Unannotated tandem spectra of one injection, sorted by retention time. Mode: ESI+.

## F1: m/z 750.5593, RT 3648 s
[390.289, 18]
[418.046, 16]
[506.708, 18]
[524.241, 21]
[568.076, 34]
[580.286, 18]
[584.067, 68]
[632.123, 18]
[635.963, 18]
[651.295, 17]
[663.162, 73]
[703.872, 100]
[716.873, 17]
[732.404, 51]

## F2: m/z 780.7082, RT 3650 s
[481.081, 23]
[495.361, 57]
[507.220, 58]
[509.445, 92]
[521.163, 46]
[523.327, 43]
[524.157, 27]
[535.278, 100]
[584.025, 15]
[648.031, 15]
[700.778, 15]
[721.261, 21]
[733.828, 34]
[744.764, 21]

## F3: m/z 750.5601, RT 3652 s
[457.281, 15]
[524.283, 15]
[562.173, 32]
[584.026, 100]
[663.027, 19]
[663.534, 18]
[664.893, 15]
[703.906, 79]
[714.048, 16]
[716.032, 15]
[717.876, 19]
[731.806, 15]
[732.790, 45]
[733.650, 19]

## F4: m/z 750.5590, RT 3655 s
[335.086, 19]
[390.303, 57]
[461.919, 39]
[528.216, 18]
[546.123, 19]
[584.128, 74]
[603.714, 18]
[652.661, 27]
[692.333, 20]
[703.811, 93]
[704.728, 69]
[714.484, 27]
[731.546, 18]
[732.351, 100]

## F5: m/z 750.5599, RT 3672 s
[390.299, 34]
[430.958, 12]
[537.573, 44]
[561.955, 25]
[584.260, 42]
[585.161, 12]
[610.613, 16]
[622.141, 13]
[693.128, 18]
[703.907, 100]
[704.626, 13]
[705.442, 57]
[709.036, 15]
[732.704, 37]

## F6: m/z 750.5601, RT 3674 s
[390.223, 19]
[506.380, 13]
[562.122, 17]
[584.192, 100]
[603.621, 23]
[606.580, 20]
[643.463, 16]
[650.496, 13]
[663.435, 37]
[690.668, 17]
[704.115, 13]
[729.583, 16]
[732.536, 40]
[738.867, 18]

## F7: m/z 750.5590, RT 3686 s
[269.207, 24]
[394.473, 21]
[562.043, 30]
[584.007, 100]
[605.618, 25]
[609.323, 30]
[633.897, 40]
[663.132, 26]
[687.342, 40]
[692.872, 23]
[703.997, 62]
[729.952, 18]
[732.060, 31]
[732.758, 70]

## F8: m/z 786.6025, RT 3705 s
[387.137, 14]
[516.297, 11]
[546.027, 12]
[556.704, 10]
[568.037, 30]
[626.708, 17]
[653.313, 40]
[668.198, 16]
[687.911, 21]
[703.872, 19]
[742.694, 13]
[767.903, 19]
[768.612, 100]
[769.280, 44]

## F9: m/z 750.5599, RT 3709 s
[339.340, 26]
[390.254, 31]
[562.104, 20]
[565.387, 16]
[584.135, 84]
[607.123, 18]
[632.922, 19]
[649.329, 23]
[668.203, 29]
[704.049, 78]
[704.862, 17]
[713.543, 17]
[732.591, 98]
[733.137, 100]

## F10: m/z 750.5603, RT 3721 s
[317.253, 27]
[380.998, 34]
[390.283, 34]
[393.379, 26]
[432.799, 29]
[514.504, 26]
[575.991, 27]
[644.599, 37]
[669.709, 29]
[703.872, 86]
[704.963, 25]
[727.918, 27]
[732.707, 100]
[733.451, 23]

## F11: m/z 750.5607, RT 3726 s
[357.990, 30]
[371.288, 20]
[420.032, 18]
[496.245, 19]
[583.766, 22]
[584.288, 23]
[606.882, 19]
[644.854, 26]
[667.423, 25]
[686.962, 26]
[702.883, 18]
[703.787, 100]
[732.154, 27]
[732.913, 43]

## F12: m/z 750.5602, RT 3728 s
[390.149, 67]
[510.123, 20]
[524.155, 42]
[569.213, 17]
[584.073, 100]
[633.239, 28]
[637.409, 60]
[651.166, 24]
[685.962, 17]
[703.961, 79]
[705.349, 39]
[715.053, 15]
[730.759, 25]
[732.733, 90]

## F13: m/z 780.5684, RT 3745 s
[477.404, 25]
[525.285, 17]
[526.241, 17]
[547.029, 18]
[569.292, 21]
[575.616, 21]
[618.269, 42]
[682.398, 58]
[699.202, 18]
[721.547, 22]
[731.032, 31]
[733.835, 29]
[735.172, 24]
[762.847, 100]

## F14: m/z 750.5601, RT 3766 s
[562.254, 13]
[564.361, 12]
[584.246, 12]
[619.191, 12]
[663.189, 29]
[664.943, 14]
[669.453, 33]
[687.127, 16]
[704.028, 100]
[705.342, 42]
[706.951, 12]
[709.092, 18]
[731.751, 28]
[732.854, 46]

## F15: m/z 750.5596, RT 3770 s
[359.053, 12]
[400.974, 14]
[463.298, 18]
[524.139, 35]
[562.116, 18]
[573.807, 15]
[584.207, 39]
[607.220, 11]
[642.955, 14]
[658.194, 12]
[703.934, 100]
[705.269, 45]
[729.848, 19]
[732.982, 16]

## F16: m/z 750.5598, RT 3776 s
[390.226, 16]
[562.052, 29]
[583.732, 25]
[609.373, 19]
[663.153, 33]
[664.122, 28]
[669.450, 20]
[687.331, 35]
[703.811, 100]
[705.113, 37]
[707.717, 17]
[715.635, 21]
[729.968, 28]
[732.623, 24]

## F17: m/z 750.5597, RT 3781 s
[340.117, 19]
[584.158, 100]
[599.946, 17]
[607.090, 24]
[651.021, 27]
[662.141, 20]
[663.284, 25]
[668.367, 22]
[704.058, 45]
[707.463, 24]
[713.829, 29]
[716.207, 28]
[732.177, 38]
[733.058, 58]

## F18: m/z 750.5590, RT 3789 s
[392.132, 12]
[410.123, 10]
[432.888, 11]
[584.075, 69]
[663.168, 12]
[683.372, 10]
[691.378, 16]
[697.368, 11]
[704.116, 100]
[705.166, 21]
[709.097, 22]
[713.922, 23]
[732.039, 15]
[733.026, 37]

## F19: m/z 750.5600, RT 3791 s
[418.857, 14]
[524.109, 49]
[555.808, 24]
[562.039, 23]
[568.210, 15]
[583.931, 21]
[607.561, 17]
[662.999, 38]
[669.662, 15]
[704.103, 100]
[705.320, 25]
[707.802, 14]
[709.416, 18]
[729.955, 18]

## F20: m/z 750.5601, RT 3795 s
[477.198, 22]
[562.448, 52]
[564.363, 24]
[584.174, 100]
[612.884, 21]
[633.130, 23]
[638.570, 35]
[661.957, 24]
[662.953, 22]
[698.952, 26]
[704.558, 46]
[705.531, 33]
[714.581, 65]
[728.988, 34]

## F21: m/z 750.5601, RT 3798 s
[357.914, 17]
[361.140, 16]
[389.993, 25]
[441.876, 14]
[560.801, 10]
[584.174, 51]
[651.416, 37]
[663.497, 28]
[702.715, 10]
[703.786, 98]
[715.083, 15]
[718.372, 10]
[732.306, 100]
[732.932, 31]

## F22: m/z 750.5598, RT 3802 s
[307.275, 22]
[384.997, 28]
[390.282, 79]
[496.159, 27]
[580.366, 17]
[584.055, 66]
[623.633, 22]
[661.356, 20]
[703.653, 100]
[704.370, 40]
[705.210, 41]
[731.006, 41]
[732.133, 50]
[732.747, 39]

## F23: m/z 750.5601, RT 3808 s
[350.944, 24]
[389.971, 50]
[493.573, 30]
[579.394, 36]
[584.150, 87]
[603.452, 25]
[660.711, 24]
[663.127, 22]
[669.210, 24]
[704.004, 100]
[705.290, 32]
[714.738, 35]
[731.999, 41]
[732.589, 49]

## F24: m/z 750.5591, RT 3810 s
[253.205, 16]
[390.218, 100]
[524.151, 32]
[549.112, 15]
[555.445, 12]
[584.184, 36]
[633.007, 36]
[664.808, 18]
[683.008, 23]
[704.037, 67]
[705.299, 14]
[732.330, 63]
[733.609, 13]
[737.295, 21]

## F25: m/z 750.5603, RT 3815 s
[290.989, 23]
[390.148, 100]
[524.147, 24]
[562.060, 29]
[584.135, 64]
[617.629, 14]
[645.136, 20]
[669.287, 17]
[690.341, 25]
[691.001, 23]
[704.183, 63]
[705.008, 32]
[730.027, 18]
[733.114, 37]

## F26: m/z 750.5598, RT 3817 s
[363.707, 10]
[390.228, 26]
[463.458, 11]
[561.957, 14]
[573.209, 9]
[581.704, 14]
[584.261, 25]
[599.527, 35]
[614.535, 10]
[632.879, 9]
[687.406, 21]
[703.786, 39]
[732.251, 100]
[741.881, 10]

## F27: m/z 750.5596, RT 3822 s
[375.193, 16]
[390.027, 50]
[415.247, 23]
[578.360, 18]
[584.128, 86]
[637.465, 17]
[651.248, 23]
[665.790, 23]
[678.447, 19]
[687.108, 36]
[690.300, 16]
[704.023, 100]
[708.128, 17]
[732.253, 23]

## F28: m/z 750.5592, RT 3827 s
[380.048, 21]
[390.203, 20]
[461.293, 21]
[463.862, 17]
[584.124, 100]
[633.369, 26]
[641.283, 19]
[702.538, 22]
[704.024, 72]
[705.208, 83]
[715.144, 40]
[731.943, 32]
[732.528, 39]
[738.047, 23]

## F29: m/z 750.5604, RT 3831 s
[431.864, 20]
[507.691, 19]
[562.207, 23]
[584.151, 51]
[663.094, 71]
[698.107, 19]
[703.939, 83]
[705.233, 41]
[714.018, 22]
[715.000, 44]
[729.706, 21]
[732.176, 100]
[733.134, 27]
[738.618, 31]

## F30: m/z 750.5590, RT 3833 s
[359.002, 39]
[370.364, 16]
[390.388, 45]
[484.910, 36]
[524.125, 49]
[584.078, 54]
[643.917, 22]
[673.334, 23]
[703.880, 100]
[707.659, 18]
[713.930, 32]
[732.053, 18]
[732.849, 73]
[733.649, 26]

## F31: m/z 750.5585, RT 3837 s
[281.141, 20]
[389.956, 20]
[415.032, 20]
[492.029, 23]
[553.553, 23]
[568.909, 20]
[584.369, 36]
[662.861, 24]
[687.141, 17]
[703.928, 100]
[704.516, 23]
[705.212, 29]
[730.192, 19]
[732.410, 90]

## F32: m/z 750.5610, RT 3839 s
[584.138, 16]
[606.878, 19]
[621.585, 33]
[645.171, 20]
[650.999, 20]
[663.114, 52]
[686.282, 28]
[687.285, 18]
[703.901, 100]
[704.498, 22]
[713.839, 23]
[718.826, 37]
[732.594, 57]
[733.378, 29]

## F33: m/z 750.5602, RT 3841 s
[389.886, 29]
[495.215, 16]
[548.297, 15]
[562.259, 18]
[584.128, 30]
[584.915, 29]
[632.290, 15]
[639.363, 16]
[663.046, 54]
[703.872, 100]
[709.501, 19]
[713.085, 33]
[721.083, 22]
[732.302, 41]

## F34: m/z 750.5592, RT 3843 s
[277.712, 12]
[390.377, 48]
[547.052, 12]
[562.137, 22]
[573.363, 16]
[584.174, 100]
[621.308, 12]
[632.849, 16]
[635.833, 21]
[662.810, 14]
[687.128, 26]
[704.135, 12]
[714.880, 18]
[732.885, 12]

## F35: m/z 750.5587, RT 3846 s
[364.078, 31]
[390.238, 17]
[416.910, 18]
[432.988, 14]
[524.290, 16]
[566.121, 16]
[583.998, 100]
[584.737, 27]
[627.025, 12]
[669.041, 13]
[703.989, 92]
[713.758, 22]
[715.238, 20]
[733.374, 10]

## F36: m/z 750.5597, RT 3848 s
[292.340, 29]
[524.211, 16]
[584.057, 37]
[589.963, 20]
[597.459, 16]
[661.859, 18]
[662.611, 17]
[663.114, 17]
[704.092, 60]
[704.907, 62]
[705.874, 18]
[732.503, 100]
[733.336, 40]
[739.863, 25]

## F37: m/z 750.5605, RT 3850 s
[263.820, 21]
[358.913, 19]
[430.955, 19]
[561.945, 16]
[567.850, 22]
[584.149, 39]
[585.255, 21]
[629.235, 14]
[650.299, 29]
[703.895, 100]
[705.542, 17]
[714.495, 15]
[716.483, 23]
[732.340, 53]

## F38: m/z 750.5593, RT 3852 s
[380.119, 25]
[390.238, 27]
[416.993, 30]
[505.364, 26]
[584.056, 29]
[607.282, 21]
[619.693, 25]
[663.055, 100]
[703.704, 27]
[704.275, 42]
[705.210, 39]
[714.580, 28]
[726.702, 27]
[732.523, 46]

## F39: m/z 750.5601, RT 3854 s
[390.308, 31]
[432.915, 29]
[570.256, 25]
[584.022, 48]
[615.468, 23]
[616.636, 20]
[663.111, 32]
[692.364, 24]
[704.197, 74]
[706.018, 33]
[708.195, 20]
[716.706, 23]
[732.123, 100]
[742.171, 52]

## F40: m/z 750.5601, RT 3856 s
[469.217, 17]
[481.300, 22]
[494.954, 27]
[570.238, 23]
[583.962, 71]
[620.380, 17]
[650.960, 20]
[658.952, 21]
[663.834, 29]
[688.641, 15]
[703.853, 100]
[704.960, 55]
[732.373, 85]
[733.042, 15]

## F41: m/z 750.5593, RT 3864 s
[356.946, 27]
[366.210, 24]
[492.957, 20]
[527.219, 19]
[562.259, 24]
[584.005, 24]
[596.155, 39]
[615.290, 22]
[663.099, 68]
[703.804, 66]
[705.529, 32]
[726.987, 39]
[732.051, 31]
[732.797, 100]

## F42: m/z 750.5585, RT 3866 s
[246.951, 16]
[524.280, 15]
[525.619, 18]
[545.790, 25]
[561.793, 14]
[577.526, 18]
[584.032, 80]
[601.540, 14]
[650.454, 22]
[663.208, 16]
[703.882, 100]
[705.301, 14]
[713.715, 20]
[732.917, 25]

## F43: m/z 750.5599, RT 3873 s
[291.126, 11]
[392.117, 12]
[527.206, 13]
[583.793, 58]
[584.358, 13]
[647.362, 11]
[656.534, 17]
[686.299, 10]
[686.914, 17]
[692.453, 17]
[703.966, 58]
[705.082, 18]
[729.616, 13]
[732.447, 100]

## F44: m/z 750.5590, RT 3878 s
[479.498, 25]
[546.942, 15]
[584.021, 75]
[617.704, 14]
[632.614, 27]
[643.873, 21]
[651.372, 16]
[663.213, 20]
[668.720, 13]
[689.371, 13]
[690.634, 34]
[704.085, 100]
[732.445, 56]
[740.202, 23]

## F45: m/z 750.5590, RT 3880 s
[328.712, 15]
[457.303, 20]
[531.042, 13]
[567.090, 41]
[584.213, 67]
[615.034, 15]
[663.343, 21]
[690.534, 29]
[703.976, 100]
[705.315, 30]
[715.312, 40]
[716.924, 37]
[725.720, 15]
[732.282, 40]

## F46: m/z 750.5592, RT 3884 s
[364.011, 18]
[376.429, 24]
[395.212, 14]
[505.100, 13]
[524.277, 31]
[543.209, 14]
[555.278, 13]
[609.672, 21]
[613.727, 15]
[638.690, 17]
[682.611, 60]
[704.076, 100]
[704.878, 16]
[715.703, 16]

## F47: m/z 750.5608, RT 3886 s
[563.033, 21]
[584.320, 42]
[618.955, 14]
[630.208, 16]
[633.449, 17]
[651.118, 37]
[659.295, 18]
[662.848, 45]
[703.984, 100]
[704.944, 13]
[705.616, 15]
[729.707, 21]
[732.244, 50]
[732.884, 66]

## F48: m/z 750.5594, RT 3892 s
[222.882, 15]
[524.070, 20]
[548.136, 16]
[555.618, 18]
[584.123, 24]
[615.340, 20]
[659.357, 15]
[669.077, 30]
[687.138, 13]
[687.880, 17]
[703.943, 100]
[704.454, 18]
[731.960, 27]
[733.338, 22]

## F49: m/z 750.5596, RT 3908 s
[360.366, 18]
[390.403, 28]
[434.277, 17]
[523.994, 20]
[583.988, 51]
[617.857, 16]
[633.493, 21]
[650.783, 17]
[663.427, 46]
[703.828, 100]
[715.040, 21]
[720.959, 17]
[732.122, 50]
[732.781, 44]

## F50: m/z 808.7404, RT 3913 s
[509.402, 86]
[523.424, 19]
[524.171, 36]
[534.877, 15]
[535.439, 26]
[537.247, 48]
[546.159, 15]
[549.297, 100]
[563.308, 53]
[577.230, 23]
[673.666, 11]
[762.078, 23]
[790.081, 24]
[790.683, 32]

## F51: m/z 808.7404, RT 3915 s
[509.333, 100]
[523.606, 15]
[524.346, 9]
[535.251, 52]
[537.323, 39]
[546.200, 10]
[549.261, 59]
[551.167, 15]
[563.361, 44]
[577.356, 22]
[710.076, 12]
[727.393, 9]
[733.005, 9]
[790.381, 11]

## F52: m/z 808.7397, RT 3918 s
[509.271, 100]
[524.299, 13]
[525.117, 11]
[535.227, 37]
[537.471, 20]
[549.398, 53]
[563.132, 22]
[563.649, 10]
[577.204, 62]
[673.088, 15]
[688.084, 9]
[765.320, 9]
[772.011, 13]
[789.502, 14]

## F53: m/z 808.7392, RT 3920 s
[509.228, 100]
[521.324, 21]
[535.278, 47]
[537.440, 89]
[549.341, 84]
[563.306, 37]
[577.393, 34]
[716.295, 10]
[750.679, 14]
[772.036, 17]
[773.302, 10]
[781.513, 13]
[790.567, 14]
[791.080, 24]

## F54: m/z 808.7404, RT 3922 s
[509.309, 100]
[521.332, 10]
[524.407, 10]
[535.184, 45]
[537.414, 21]
[549.456, 32]
[563.231, 42]
[566.113, 7]
[577.373, 40]
[710.540, 6]
[762.057, 8]
[773.173, 8]
[790.403, 20]
[791.301, 8]

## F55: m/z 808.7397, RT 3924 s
[509.263, 100]
[521.309, 43]
[523.636, 14]
[535.338, 61]
[537.264, 66]
[549.337, 48]
[563.304, 55]
[577.385, 57]
[724.668, 9]
[761.856, 18]
[765.324, 8]
[788.130, 8]
[790.378, 48]
[791.374, 14]

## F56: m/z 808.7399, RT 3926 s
[509.218, 100]
[521.332, 7]
[524.031, 8]
[535.333, 43]
[537.332, 30]
[548.941, 24]
[549.463, 20]
[563.349, 48]
[577.352, 43]
[717.733, 8]
[722.368, 6]
[750.667, 5]
[771.995, 6]
[789.863, 16]

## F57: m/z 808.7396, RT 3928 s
[509.239, 100]
[521.300, 28]
[535.316, 69]
[537.382, 65]
[549.289, 63]
[562.318, 12]
[563.225, 45]
[577.297, 53]
[591.352, 7]
[744.409, 8]
[761.961, 17]
[790.350, 34]
[791.624, 11]
[808.749, 20]

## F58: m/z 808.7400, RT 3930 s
[509.241, 100]
[521.282, 23]
[535.242, 33]
[537.246, 76]
[549.163, 46]
[563.206, 74]
[577.229, 47]
[625.251, 11]
[709.839, 12]
[761.730, 18]
[789.506, 12]
[790.412, 10]
[790.917, 24]
[791.434, 25]

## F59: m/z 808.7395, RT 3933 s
[509.439, 100]
[521.294, 32]
[522.662, 10]
[534.846, 8]
[535.406, 45]
[537.077, 80]
[537.650, 19]
[549.263, 93]
[563.372, 34]
[576.917, 8]
[577.420, 21]
[740.513, 9]
[749.094, 14]
[791.114, 27]

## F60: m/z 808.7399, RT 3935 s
[509.339, 100]
[521.007, 25]
[521.512, 13]
[523.633, 14]
[535.264, 52]
[537.312, 85]
[546.205, 14]
[549.286, 41]
[563.263, 56]
[577.186, 40]
[591.319, 14]
[672.237, 8]
[790.348, 17]
[791.375, 20]

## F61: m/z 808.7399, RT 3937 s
[284.163, 10]
[509.348, 100]
[521.153, 14]
[535.316, 74]
[537.138, 76]
[549.346, 40]
[563.260, 60]
[577.064, 14]
[577.614, 43]
[658.279, 11]
[673.099, 9]
[745.573, 9]
[790.197, 27]
[791.293, 29]

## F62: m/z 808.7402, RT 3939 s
[509.195, 100]
[521.174, 22]
[535.202, 78]
[537.232, 85]
[537.781, 9]
[545.997, 15]
[549.281, 71]
[563.028, 21]
[563.554, 30]
[577.375, 43]
[717.611, 9]
[761.857, 11]
[771.577, 10]
[791.046, 29]

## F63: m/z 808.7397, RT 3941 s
[509.276, 85]
[521.229, 38]
[524.205, 7]
[534.896, 23]
[535.396, 45]
[537.360, 100]
[549.343, 53]
[563.213, 61]
[577.336, 32]
[673.383, 8]
[688.088, 7]
[788.027, 12]
[790.973, 20]
[791.568, 9]

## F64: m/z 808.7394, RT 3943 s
[416.661, 5]
[509.240, 68]
[521.210, 18]
[524.186, 9]
[535.240, 62]
[537.232, 100]
[546.417, 9]
[548.714, 7]
[549.390, 32]
[563.401, 47]
[577.377, 42]
[679.568, 7]
[772.258, 8]
[791.208, 19]

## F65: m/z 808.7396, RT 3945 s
[412.002, 11]
[509.206, 78]
[521.238, 55]
[535.291, 80]
[537.181, 100]
[546.248, 12]
[549.284, 87]
[563.383, 77]
[577.257, 61]
[691.237, 11]
[710.181, 14]
[758.476, 13]
[790.512, 14]
[791.287, 18]

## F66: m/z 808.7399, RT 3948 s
[404.407, 7]
[509.220, 85]
[521.131, 27]
[524.200, 8]
[535.295, 100]
[537.405, 96]
[549.132, 65]
[563.324, 34]
[577.365, 17]
[688.158, 7]
[709.933, 7]
[761.976, 7]
[790.539, 7]
[791.243, 23]

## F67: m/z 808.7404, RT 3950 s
[509.412, 52]
[521.371, 38]
[525.316, 8]
[535.234, 62]
[536.946, 22]
[537.469, 100]
[545.995, 18]
[549.262, 51]
[563.238, 40]
[577.332, 33]
[719.670, 8]
[749.374, 12]
[790.448, 34]
[791.352, 23]

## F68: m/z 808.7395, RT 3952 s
[509.147, 90]
[521.008, 48]
[524.091, 15]
[524.852, 16]
[535.358, 100]
[536.800, 25]
[537.364, 85]
[549.173, 84]
[563.322, 53]
[577.452, 31]
[763.728, 18]
[774.881, 21]
[789.837, 27]
[790.788, 34]

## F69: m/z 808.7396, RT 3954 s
[509.349, 44]
[521.245, 22]
[524.155, 11]
[535.315, 59]
[537.192, 100]
[537.859, 7]
[546.222, 7]
[549.243, 40]
[563.385, 53]
[576.908, 19]
[577.628, 15]
[761.957, 5]
[772.429, 7]
[791.422, 7]

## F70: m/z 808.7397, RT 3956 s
[509.350, 66]
[521.411, 11]
[523.489, 14]
[535.321, 41]
[537.297, 100]
[541.160, 7]
[549.218, 44]
[563.218, 21]
[577.458, 11]
[724.357, 6]
[727.363, 7]
[761.836, 4]
[774.803, 5]
[790.431, 18]

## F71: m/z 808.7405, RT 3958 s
[509.367, 63]
[521.365, 46]
[523.251, 16]
[525.181, 12]
[534.717, 13]
[535.218, 62]
[537.439, 100]
[549.285, 39]
[563.370, 51]
[565.240, 17]
[649.149, 13]
[723.067, 12]
[761.892, 40]
[791.419, 20]

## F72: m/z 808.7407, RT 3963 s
[509.550, 22]
[521.754, 10]
[535.310, 28]
[537.363, 100]
[549.435, 31]
[563.358, 26]
[565.331, 10]
[577.414, 14]
[591.461, 13]
[722.822, 9]
[761.487, 18]
[790.656, 12]
[791.307, 16]
[808.739, 15]

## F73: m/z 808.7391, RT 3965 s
[416.979, 9]
[509.175, 25]
[521.324, 17]
[523.444, 7]
[524.993, 9]
[535.310, 38]
[537.237, 100]
[549.270, 51]
[563.225, 43]
[565.410, 23]
[577.410, 21]
[745.209, 7]
[790.073, 7]
[790.875, 12]

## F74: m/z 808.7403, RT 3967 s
[509.191, 69]
[521.140, 36]
[525.259, 17]
[535.227, 62]
[537.324, 100]
[546.082, 20]
[549.365, 69]
[551.016, 17]
[562.102, 16]
[563.425, 62]
[577.208, 21]
[675.159, 16]
[790.331, 22]
[790.943, 17]

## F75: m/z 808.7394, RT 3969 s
[407.087, 11]
[509.281, 27]
[523.537, 8]
[535.292, 60]
[537.210, 100]
[545.829, 12]
[549.377, 83]
[563.475, 20]
[565.531, 10]
[667.444, 9]
[673.081, 12]
[687.246, 9]
[749.109, 28]
[790.705, 36]

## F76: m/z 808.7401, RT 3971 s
[509.148, 24]
[521.009, 28]
[534.909, 13]
[535.431, 50]
[537.339, 100]
[549.198, 46]
[549.706, 12]
[563.457, 41]
[565.140, 17]
[690.996, 12]
[738.904, 13]
[747.866, 18]
[761.982, 24]
[791.028, 16]

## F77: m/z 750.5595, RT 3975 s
[288.130, 22]
[434.420, 28]
[495.115, 18]
[584.175, 100]
[585.095, 32]
[618.891, 45]
[650.981, 44]
[686.998, 36]
[690.729, 23]
[703.816, 68]
[714.122, 24]
[732.306, 75]
[732.987, 25]
[740.871, 21]

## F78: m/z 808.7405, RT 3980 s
[509.384, 17]
[521.340, 29]
[523.250, 34]
[524.237, 10]
[535.309, 55]
[537.372, 100]
[549.498, 20]
[563.356, 25]
[579.211, 8]
[687.924, 12]
[722.844, 14]
[772.773, 9]
[790.303, 44]
[791.618, 8]

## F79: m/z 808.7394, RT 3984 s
[509.352, 17]
[512.724, 16]
[521.050, 27]
[523.252, 39]
[525.350, 25]
[535.276, 50]
[537.297, 96]
[549.305, 41]
[563.206, 100]
[565.425, 16]
[577.227, 15]
[694.157, 15]
[789.791, 14]
[791.333, 19]

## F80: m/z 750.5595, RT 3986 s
[284.293, 14]
[291.124, 12]
[364.051, 12]
[384.864, 17]
[563.043, 16]
[584.036, 89]
[600.943, 13]
[617.261, 24]
[621.411, 16]
[704.031, 100]
[705.054, 25]
[705.617, 15]
[715.778, 12]
[732.948, 11]

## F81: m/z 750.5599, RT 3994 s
[410.960, 8]
[449.705, 8]
[491.451, 8]
[562.189, 15]
[584.047, 51]
[621.362, 8]
[656.454, 11]
[660.798, 13]
[687.029, 8]
[704.015, 100]
[705.107, 10]
[708.885, 10]
[731.195, 6]
[732.158, 17]

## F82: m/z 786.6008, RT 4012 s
[504.049, 16]
[546.042, 8]
[568.292, 8]
[584.002, 31]
[644.954, 8]
[650.865, 24]
[687.978, 100]
[700.917, 5]
[709.778, 19]
[748.083, 5]
[749.417, 5]
[750.214, 10]
[768.383, 11]
[769.454, 14]

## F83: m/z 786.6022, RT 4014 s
[441.118, 8]
[478.793, 13]
[503.000, 5]
[569.374, 8]
[629.833, 7]
[667.286, 10]
[671.083, 6]
[687.911, 100]
[726.705, 25]
[739.974, 39]
[751.375, 8]
[765.867, 14]
[768.666, 7]
[776.961, 8]

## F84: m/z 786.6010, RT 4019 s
[504.451, 9]
[525.206, 6]
[568.038, 8]
[671.943, 12]
[682.583, 6]
[687.878, 100]
[718.623, 8]
[727.371, 9]
[739.869, 16]
[743.500, 5]
[744.917, 5]
[749.638, 9]
[750.487, 15]
[769.136, 10]

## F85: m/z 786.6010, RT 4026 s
[487.365, 15]
[573.250, 7]
[637.201, 14]
[639.871, 9]
[666.167, 6]
[688.039, 100]
[700.667, 6]
[705.333, 7]
[740.033, 20]
[749.956, 10]
[762.927, 30]
[768.332, 52]
[772.210, 11]
[777.715, 10]

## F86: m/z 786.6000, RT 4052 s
[558.794, 11]
[585.081, 32]
[598.291, 11]
[655.033, 14]
[666.785, 12]
[672.957, 10]
[687.885, 100]
[705.788, 11]
[714.167, 10]
[718.973, 14]
[723.110, 23]
[739.828, 52]
[749.958, 63]
[768.200, 11]

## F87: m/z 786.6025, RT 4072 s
[499.250, 7]
[524.122, 10]
[539.167, 6]
[584.228, 9]
[607.000, 23]
[661.750, 6]
[664.333, 6]
[688.083, 100]
[712.948, 14]
[722.333, 6]
[739.683, 57]
[743.000, 7]
[749.374, 8]
[767.859, 10]

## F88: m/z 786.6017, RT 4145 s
[500.915, 30]
[515.917, 8]
[561.957, 13]
[584.083, 7]
[606.966, 13]
[687.500, 7]
[688.171, 32]
[721.866, 15]
[740.038, 100]
[740.719, 18]
[766.125, 30]
[767.197, 20]
[767.917, 7]
[769.271, 30]

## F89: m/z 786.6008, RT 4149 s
[399.705, 14]
[635.631, 22]
[637.750, 10]
[657.713, 56]
[669.780, 14]
[677.654, 35]
[688.033, 100]
[696.867, 16]
[721.950, 13]
[728.208, 28]
[749.830, 26]
[750.840, 31]
[763.793, 14]
[768.973, 71]

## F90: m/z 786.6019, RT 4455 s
[513.000, 9]
[604.700, 16]
[620.050, 13]
[640.699, 20]
[650.288, 30]
[654.126, 29]
[687.993, 100]
[696.800, 14]
[704.134, 25]
[706.207, 17]
[725.880, 13]
[728.203, 12]
[743.784, 14]
[765.876, 24]

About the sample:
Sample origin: Homo sapiens
Preparation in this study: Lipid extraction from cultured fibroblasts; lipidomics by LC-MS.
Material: fibroblast cells
Genotype: PEX11 knockdown
Treatment: mock infection
Data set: MetaboLights MTBLS652 - GNPS Infection-Induced Peroxisome Biogenesis Is a Metabolic Strategy for Herpesvirus Replication
Accession: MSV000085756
